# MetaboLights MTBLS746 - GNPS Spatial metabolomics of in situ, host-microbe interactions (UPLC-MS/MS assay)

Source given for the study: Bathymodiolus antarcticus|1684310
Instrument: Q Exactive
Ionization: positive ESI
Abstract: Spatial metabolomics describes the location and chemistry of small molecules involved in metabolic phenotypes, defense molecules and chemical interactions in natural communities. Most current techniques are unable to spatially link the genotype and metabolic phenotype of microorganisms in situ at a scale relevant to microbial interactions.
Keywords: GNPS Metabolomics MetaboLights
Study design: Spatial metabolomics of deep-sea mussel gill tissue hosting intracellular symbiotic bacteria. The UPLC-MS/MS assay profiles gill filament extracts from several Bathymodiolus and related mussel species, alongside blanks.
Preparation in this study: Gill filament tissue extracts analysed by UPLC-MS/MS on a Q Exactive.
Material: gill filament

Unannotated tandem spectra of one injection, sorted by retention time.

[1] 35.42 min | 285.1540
strong (>30%): 116.966 159.013 241.091
medium (5-30%): 66.992 156.998 199.045 201.060 243.107
weak (<5%): 185.029 197.029

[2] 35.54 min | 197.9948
strong (>30%): 197.995
medium (5-30%): 58.066 59.074
weak (<5%): 76.906 153.091

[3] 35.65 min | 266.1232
strong (>30%): 156.998 199.045 241.091
medium (5-30%): 142.982 159.014 185.029 197.029 243.107
weak (<5%): 187.045 201.061

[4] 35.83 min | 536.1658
strong (>30%): 167.055 299.062
medium (5-30%): 91.058 112.896 149.045 239.095 281.051 344.976 359.027 415.038

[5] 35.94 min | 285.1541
strong (>30%): 116.967 159.013 241.091
medium (5-30%): 66.991 156.998 197.030 199.045 201.060 243.107
weak (<5%): 142.982
